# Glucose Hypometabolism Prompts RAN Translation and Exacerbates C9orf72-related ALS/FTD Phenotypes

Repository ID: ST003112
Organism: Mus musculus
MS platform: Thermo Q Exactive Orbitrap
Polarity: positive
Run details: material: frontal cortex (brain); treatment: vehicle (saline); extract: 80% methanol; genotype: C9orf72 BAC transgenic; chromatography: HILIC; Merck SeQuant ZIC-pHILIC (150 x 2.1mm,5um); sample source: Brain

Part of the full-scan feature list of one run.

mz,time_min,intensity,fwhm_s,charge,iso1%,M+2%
178.071,5.19,6.2e4,13,-,-,-
73.028,5.19,5.9e4,10,-,-,-
122.060,5.19,5.1e4,58,-,-,-
250.051,5.19,4.8e4,13,-,-,-
136.054,5.19,4.7e4,11,-,-,-
250.179,5.19,4.6e4,10,-,-,-
290.084,5.21,1.6e5,12,-,-,-
160.061,5.21,1.3e5,16,-,-,-
565.166,5.21,1.1e5,10,-,-,-
448.073,5.21,8.8e4,13,-,-,-
250.050,5.21,5.8e4,12,-,-,-
107.966,5.21,2.2e4,30,-,-,-
224.127,5.21,2.1e4,17,-,-,-
133.048,5.21,1.8e4,6,-,-,-
268.131,5.23,1.6e5,16,-,-,-
165.113,5.23,9.2e4,240,-,-,-
350.093,5.23,7.9e4,17,-,-,-
840.247,5.23,4.0e4,10,-,-,-
316.079,5.23,2.2e4,83,-,-,-
407.097,5.25,9.9e4,18,-,-,-
192.137,5.25,9.9e4,18,-,-,-
136.055,5.25,8.0e4,20,-,-,-
633.166,5.25,7.7e4,8,-,-,-
230.211,5.25,4.6e4,15,-,-,-
153.102,5.25,4.1e4,10,-,-,-
183.149,5.25,2.1e4,42,-,-,-
175.118,5.25,1.6e4,20,-,-,-
134.117,5.27,2.0e5,15,-,-,-
199.180,5.27,1.1e5,211,-,-,-
173.091,5.27,5.4e4,99,-,-,-
145.133,5.27,4.5e4,12,-,-,-
213.159,5.27,4.3e4,30,-,-,-
187.122,5.27,3.9e4,15,-,-,-
388.052,5.27,3.7e4,6,-,-,-
71.012,5.27,1.7e4,11,-,-,-
136.056,5.29,1.3e5,14,-,-,-
136.075,5.29,7.1e4,13,-,-,-
129.102,5.29,5.9e4,40,-,-,-
842.022,5.29,4.9e4,18,-,-,-
621.390,5.29,4.6e4,12,2,43,-
582.371,5.29,3.5e4,6,-,-,-
229.154,5.31,1.7e5,12,-,-,-
144.927,5.31,7.7e4,137,-,-,-
258.108,5.31,5.4e4,9,-,-,-
157.133,5.31,3.5e4,88,-,-,-
329.004,5.31,3.5e4,41,-,-,-
148.060,5.33,5.6e4,88,-,-,-
132.076,5.33,4.7e4,14,-,-,-
168.945,5.33,4.4e4,34,-,-,-
106.086,5.33,3.1e4,7,-,-,-
186.995,5.33,2.7e4,18,-,-,-
665.918,5.33,2.6e4,34,-,-,-
210.087,5.33,2.5e4,15,-,-,-
347.148,5.35,1.2e5,10,-,-,-
119.035,5.35,5.3e4,10,-,-,-
276.179,5.35,5.1e4,11,-,-,-
180.101,5.35,3.7e4,20,-,-,-
200.164,5.35,3.2e4,22,-,-,-
115.123,5.35,2.9e4,14,-,-,-
216.195,5.35,2.4e4,11,-,-,-
886.047,5.35,2.3e4,9,-,-,-
142.050,5.37,2.7e4,51,-,-,-
239.009,5.37,2.6e4,9,-,-,-
184.107,5.37,2.1e4,22,-,-,-
266.195,5.40,1.2e5,15,-,-,-
180.129,5.40,2.2e4,26,-,-,-
420.330,5.40,2.0e4,22,-,-,-
710.445,5.40,2.0e4,8,-,-,-
176.106,5.40,1.9e4,23,-,-,-
271.165,5.40,1.9e4,16,-,-,-
93.044,5.40,1.8e4,16,-,-,-
182.081,5.40,1.8e4,21,-,-,-
183.112,5.40,1.6e4,12,-,-,-
136.021,5.42,4.5e4,86,-,-,-
731.958,5.42,4.2e4,14,-,-,-
173.128,5.42,2.3e4,16,-,-,-
147.055,5.42,2.2e4,42,-,-,-
438.377,5.42,2.2e4,8,-,-,-
193.133,5.42,1.9e4,8,-,-,-
666.418,5.42,1.4e4,11,-,-,-
196.096,5.44,1.7e5,16,1,14,-
270.154,5.44,4.3e4,14,-,-,-
381.161,5.44,2.8e4,12,-,-,-
163.125,5.44,2.1e4,41,-,-,-
164.070,5.44,1.7e4,22,-,-,-
314.090,5.46,2.1e5,14,1,12,-
253.127,5.46,2.4e4,9,-,-,-
776.484,5.46,2.3e4,40,-,-,-
842.523,5.46,2.2e4,14,-,-,-
163.086,5.46,2.2e4,43,-,-,-
128.081,5.46,2.1e4,27,-,-,-
145.985,5.46,2.1e4,46,-,-,-
275.109,5.46,1.8e4,8,-,-,-
249.120,5.48,8.8e4,11,-,-,-
214.144,5.48,2.3e4,83,-,-,-
235.080,5.48,1.6e4,13,-,-,-
187.126,5.48,1.5e4,9,-,-,-
163.140,5.50,2.2e4,11,-,-,-
202.143,5.50,1.8e4,57,-,-,-
114.061,5.53,1.4e5,17,-,-,-
254.174,5.53,4.3e4,36,-,-,-
114.058,5.53,3.9e4,8,-,-,-
227.135,5.53,3.2e4,12,-,-,-
170.117,5.53,3.1e4,26,-,-,-
444.893,5.53,2.2e4,29,-,-,-
685.200,5.53,1.9e4,96,-,-,-
304.007,5.53,1.9e4,24,-,-,-
626.061,5.53,1.7e4,11,-,-,-
114.072,5.55,5.4e4,17,-,-,-
112.039,5.55,2.3e4,74,-,-,-
249.138,5.55,2.1e4,33,-,-,-
239.148,5.55,1.8e4,7,-,-,-
165.065,5.55,1.7e4,16,-,-,-
214.098,5.55,1.6e4,15,-,-,-
158.190,5.55,1.5e4,15,-,-,-
115.086,5.57,8.1e4,42,-,-,-
210.133,5.57,8.0e4,17,-,-,-
173.122,5.57,6.4e4,17,-,-,-
199.122,5.57,5.4e4,29,-,-,-
248.163,5.57,3.6e4,55,-,-,-
134.096,5.57,2.4e4,26,-,-,-
153.077,5.57,2.4e4,165,-,-,-
220.970,5.57,2.3e4,21,-,-,-
252.158,5.57,2.2e4,28,-,-,-
479.308,5.57,1.8e4,11,-,-,-
132.055,5.57,1.8e4,24,-,-,-
177.074,5.59,1.3e5,13,-,-,-
155.092,5.59,9.2e4,12,-,-,-
186.148,5.59,2.7e4,62,-,-,-
203.138,5.59,2.6e4,13,-,-,-
169.133,5.59,2.4e4,41,-,-,-
219.012,5.59,2.2e4,16,-,-,-
233.149,5.59,1.9e4,19,-,-,-
195.149,5.59,1.8e4,43,-,-,-
152.022,5.61,1.2e5,15,-,-,-
249.106,5.61,7.5e4,11,-,-,-
186.168,5.61,1.7e4,29,-,-,-
178.122,5.64,2.3e5,26,1,13,-
170.096,5.64,1.9e5,29,-,-,-
228.122,5.64,1.6e5,13,-,-,-
146.111,5.64,6.5e4,9,-,-,-
86.071,5.64,6.0e4,13,-,-,-
158.030,5.64,3.2e4,13,-,-,-
289.046,5.64,2.6e4,13,-,-,-
179.117,5.64,2.3e4,25,-,-,-
133.076,5.64,2.2e4,53,-,-,-
253.060,5.64,2.2e4,9,-,-,-
98.060,5.64,2.0e4,50,-,-,-
258.148,5.64,1.9e4,20,-,-,-
190.097,5.64,1.7e4,32,-,-,-
114.069,5.66,1.8e5,16,-,-,-
87.044,5.66,6.4e4,21,-,-,-
146.123,5.66,5.7e4,15,-,-,-
217.014,5.66,4.1e4,16,-,-,-
173.116,5.66,2.8e4,16,-,-,-
247.003,5.66,2.3e4,53,-,-,-
216.195,5.66,2.1e4,24,-,-,-
394.351,5.66,1.9e4,34,-,-,-
118.065,5.66,1.9e4,16,-,-,-
218.050,5.66,1.5e4,8,-,-,-
157.169,5.66,1.4e4,16,-,-,-
166.072,5.68,8.4e4,16,-,-,-
146.112,5.68,5.7e4,13,-,-,-
262.981,5.68,4.2e4,33,-,-,-
148.042,5.68,3.5e4,11,-,-,-
233.914,5.68,1.7e4,34,-,-,-
149.059,5.68,1.4e4,27,-,-,-
130.122,5.70,2.0e5,23,1,8,-
186.091,5.70,6.3e4,23,-,-,-
244.932,5.70,2.7e4,29,-,-,-
284.170,5.70,1.6e4,16,-,-,-
167.100,5.70,1.5e4,25,-,-,-
197.128,5.70,1.5e4,30,-,-,-
163.123,5.72,4.3e4,28,-,-,-
211.126,5.72,4.3e4,17,-,-,-
147.114,5.72,3.4e4,15,-,-,-
171.099,5.72,2.1e4,29,-,-,-
188.106,5.72,2.0e4,20,-,-,-
150.091,5.75,2.5e5,20,-,-,-
162.008,5.75,3.5e4,42,-,-,-
206.027,5.75,2.5e4,45,-,-,-
377.227,5.75,2.4e4,66,-,-,-
189.138,5.75,2.2e4,19,-,-,-
160.169,5.75,2.1e4,25,-,-,-
438.377,5.75,1.6e4,19,-,-,-
173.128,5.75,1.4e4,15,-,-,-
161.070,5.77,2.3e4,47,-,-,-
164.006,5.77,1.9e4,21,-,-,-
151.061,5.77,1.8e4,16,-,-,-
162.054,5.77,1.6e4,44,-,-,-
126.091,5.79,5.1e4,77,-,-,-
172.075,5.79,1.7e4,24,-,-,-
141.110,5.79,1.7e4,13,-,-,-
70.065,5.79,1.6e4,9,-,-,-
311.021,5.81,4.3e4,19,-,-,-
106.065,5.81,1.9e4,80,-,-,-
134.044,5.81,1.8e4,23,-,-,-
168.076,5.81,1.7e4,87,-,-,-
208.096,5.84,4.4e4,17,-,-,-
83.058,5.84,3.0e4,17,-,-,-
163.127,5.84,2.9e4,17,-,-,-
470.990,5.84,2.4e4,13,-,-,-
311.145,5.84,2.4e4,11,-,-,-
218.129,5.84,2.0e4,8,-,-,-
302.174,5.84,1.7e4,30,-,-,-
134.081,5.86,5.4e4,13,-,-,-
325.153,5.86,3.3e4,13,-,-,-
257.148,5.86,2.3e4,29,-,-,-
215.117,5.86,2.1e4,27,-,-,-
186.075,5.86,1.9e4,48,-,-,-
406.052,5.86,1.7e4,12,-,-,-
159.091,5.86,1.7e4,16,-,-,-
108.044,5.86,1.6e4,13,-,-,-
343.043,5.86,1.5e4,12,-,-,-
143.081,5.88,2.3e5,15,1,7,-
250.050,5.88,6.4e4,12,-,-,-
384.070,5.88,4.6e4,17,-,-,-
479.190,5.88,3.8e4,11,-,-,-
349.060,5.88,3.1e4,17,-,-,-
270.108,5.88,3.0e4,16,-,-,-
228.195,5.88,2.9e4,54,-,-,-
325.016,5.88,2.6e4,13,-,-,-
190.179,5.88,2.3e4,31,-,-,-
268.118,5.88,2.3e4,9,-,-,-
555.091,5.88,2.2e4,11,-,-,-
371.042,5.88,1.7e4,16,-,-,-
231.133,5.88,1.7e4,25,-,-,-
202.107,5.88,1.6e4,37,-,-,-
98.071,5.88,1.6e4,41,-,-,-
327.066,5.88,1.6e4,7,-,-,-
218.153,5.88,1.6e4,25,-,-,-
198.112,5.88,1.5e4,13,-,-,-
351.040,5.88,1.4e4,9,-,-,-
289.040,5.90,2.1e5,17,1,11,-
216.170,5.90,9.1e4,13,-,-,-
138.054,5.90,8.5e4,23,-,-,-
268.131,5.90,6.8e4,11,-,-,-
148.112,5.90,5.4e4,26,-,-,-
340.135,5.90,5.0e4,11,-,-,-
305.013,5.90,3.7e4,16,-,-,-
83.063,5.90,2.6e4,25,-,-,-
117.065,5.90,2.6e4,45,-,-,-
163.139,5.90,2.4e4,20,-,-,-
210.079,5.90,2.4e4,9,-,-,-
113.034,5.90,2.3e4,20,-,-,-
533.109,5.90,2.1e4,8,-,-,-
199.107,5.90,1.9e4,56,-,-,-
242.151,5.90,1.9e4,11,-,-,-
393.296,5.90,1.7e4,26,-,-,-
187.126,5.90,1.5e4,19,-,-,-
270.147,5.92,1.2e5,16,1,12,-
247.111,5.92,2.9e4,12,-,-,-
153.138,5.92,2.5e4,34,-,-,-
86.023,5.92,2.5e4,45,-,-,-
184.107,5.92,1.9e4,34,-,-,-
100.039,5.95,3.6e4,66,-,-,-
76.039,5.95,3.2e4,79,-,-,-
373.022,5.95,2.2e4,15,-,-,-
405.198,5.95,1.9e4,13,-,-,-
117.113,5.95,1.5e4,8,-,-,-
189.123,5.97,7.8e4,21,-,-,-
190.107,5.97,4.9e4,20,-,-,-
176.128,5.97,3.2e4,24,-,-,-
154.122,5.97,2.1e4,37,-,-,-
175.118,5.97,1.7e4,22,-,-,-
189.073,5.99,2.6e4,9,-,-,-
187.107,5.99,2.2e4,44,-,-,-
368.135,5.99,2.1e4,9,-,-,-
106.050,5.99,2.1e4,91,-,-,-
212.084,5.99,1.8e4,32,-,-,-
199.001,5.99,1.4e4,11,-,-,-
215.138,6.01,7.8e4,16,-,-,-
215.069,6.01,3.1e4,9,-,-,-
159.099,6.01,2.4e4,81,-,-,-
158.012,6.01,1.5e4,21,-,-,-
186.123,6.04,1.1e5,196,-,-,-
174.112,6.04,3.6e4,25,-,-,-
129.146,6.04,2.3e4,99,-,-,-
134.117,6.04,1.9e4,15,-,-,-
121.039,6.06,2.5e5,12,1,7,-
310.146,6.06,7.1e4,9,-,-,-
132.076,6.06,4.8e4,28,-,-,-
219.133,6.06,4.2e4,28,-,-,-
142.086,6.06,3.9e4,63,-,-,-
313.090,6.06,3.5e4,8,-,-,-
231.169,6.06,2.7e4,13,-,-,-
200.106,6.06,2.5e4,30,-,-,-
414.119,6.06,1.7e4,7,-,-,-
351.173,6.06,1.6e4,5,-,-,-
316.079,6.06,1.4e4,11,-,-,-
206.139,6.06,1.4e4,30,-,-,-
314.087,6.08,6.1e4,9,-,-,-
276.179,6.08,5.1e4,12,-,-,-
232.048,6.08,4.7e4,11,-,-,-
132.065,6.08,4.3e4,21,-,-,-
210.112,6.08,4.2e4,17,-,-,-
309.150,6.08,3.9e4,7,-,-,-
159.019,6.08,3.4e4,17,-,-,-
567.026,6.08,2.8e4,9,-,-,-
127.111,6.08,2.2e4,20,-,-,-
168.113,6.08,2.0e4,53,-,-,-
175.044,6.08,1.8e4,9,-,-,-
318.968,6.08,1.8e4,5,-,-,-
216.071,6.08,1.8e4,8,-,-,-
250.104,6.10,1.4e5,14,1,10,-
404.141,6.10,4.2e4,13,-,-,-
146.153,6.10,3.2e4,40,-,-,-
197.103,6.10,2.9e4,13,-,-,-
178.035,6.10,2.0e4,78,-,-,-
137.039,6.12,2.4e5,9,-,-,-
176.164,6.12,3.7e4,25,-,-,-
145.097,6.12,3.2e4,38,-,-,-
138.066,6.12,2.7e4,88,-,-,-
127.061,6.12,2.4e4,44,-,-,-
143.126,6.12,2.2e4,70,-,-,-
239.993,6.12,2.2e4,7,-,-,-
200.127,6.12,1.9e4,37,-,-,-
538.161,6.12,1.9e4,37,-,-,-
272.099,6.12,1.9e4,10,-,-,-
286.175,6.12,1.8e4,11,-,-,-
238.143,6.12,1.8e4,16,-,-,-
179.069,6.12,1.7e4,8,-,-,-
160.024,6.14,1.7e5,16,-,-,-
240.108,6.14,1.7e5,12,-,-,-
160.061,6.14,3.8e4,13,-,-,-
174.091,6.14,3.8e4,22,-,-,-
158.081,6.14,2.8e4,84,-,-,-
269.160,6.14,2.7e4,10,-,-,-
224.113,6.14,2.6e4,10,-,-,-
170.081,6.14,2.3e4,78,-,-,-
523.000,6.14,2.0e4,21,-,-,-
226.127,6.14,1.9e4,5,-,-,-
93.044,6.14,1.5e4,36,-,-,-
154.072,6.17,2.0e5,14,-,-,-
222.036,6.17,1.0e5,13,-,-,-
202.991,6.17,9.7e4,17,-,-,-
208.132,6.17,9.1e4,37,1,22,56
201.051,6.17,4.7e4,16,-,-,-
259.164,6.17,4.5e4,10,-,-,-
307.150,6.17,4.3e4,14,-,-,-
231.083,6.17,3.8e4,8,-,-,-
209.101,6.17,3.0e4,8,-,-,-
119.035,6.17,2.9e4,13,-,-,-
218.965,6.17,2.7e4,14,-,-,-
127.061,6.17,2.6e4,10,-,-,-
134.060,6.17,2.4e4,65,-,-,-
183.112,6.17,2.3e4,50,-,-,-
260.062,6.17,1.8e4,8,-,-,-
184.133,6.17,1.6e4,34,-,-,-
132.055,6.17,1.5e4,10,-,-,-
193.133,6.17,1.5e4,58,-,-,-
164.106,6.19,1.4e5,22,-,-,-
252.144,6.19,5.9e4,13,-,-,-
317.016,6.19,5.6e4,13,-,-,-
339.029,6.19,3.9e4,14,-,-,-
175.998,6.19,3.5e4,13,-,-,-
134.071,6.19,2.6e4,80,-,-,-
182.103,6.19,2.5e4,6,-,-,-
298.021,6.19,2.1e4,14,-,-,-
240.158,6.19,1.8e4,32,-,-,-
106.086,6.19,1.8e4,30,-,-,-
134.096,6.19,1.8e4,36,-,-,-
286.973,6.19,1.6e4,10,-,-,-
311.039,6.21,1.7e5,12,1,15,-
137.052,6.21,1.2e5,14,-,-,-
99.055,6.21,1.0e5,16,-,-,-
196.983,6.21,9.6e4,13,-,-,-
180.101,6.21,9.2e4,24,-,-,-
317.047,6.21,6.5e4,10,-,-,-
159.022,6.21,6.1e4,10,-,-,-
371.051,6.21,6.0e4,10,-,-,-
296.062,6.21,6.0e4,10,-,-,-
222.148,6.21,5.9e4,49,-,-,-
84.081,6.21,4.9e4,83,-,-,-
137.036,6.21,4.8e4,18,-,-,-
137.057,6.21,3.4e4,9,-,-,-
244.132,6.21,3.0e4,22,-,-,-
159.036,6.21,2.7e4,16,-,-,-
235.013,6.21,2.7e4,10,-,-,-
393.032,6.21,2.1e4,8,-,-,-
209.110,6.21,2.1e4,8,-,-,-
223.107,6.21,1.6e4,9,-,-,-
438.377,6.21,1.6e4,45,-,-,-
127.123,6.23,1.3e5,16,-,-,-
196.102,6.23,9.0e4,18,-,-,-
276.039,6.23,7.4e4,17,-,-,-
137.054,6.23,6.0e4,10,-,-,-
137.065,6.23,4.8e4,37,-,-,-
265.176,6.23,2.4e4,61,-,-,-
392.096,6.23,1.8e4,12,-,-,-
247.096,6.25,4.0e4,58,-,-,-
167.117,6.25,2.2e4,32,-,-,-
178.086,6.25,2.1e4,32,-,-,-
181.133,6.25,1.7e4,34,-,-,-
121.072,6.27,1.2e5,12,-,-,-
295.046,6.27,4.4e4,14,-,-,-
279.067,6.27,2.7e4,9,-,-,-
567.025,6.27,1.7e4,30,-,-,-
165.102,6.32,1.2e5,25,-,-,-
203.062,6.32,5.4e4,12,-,-,-
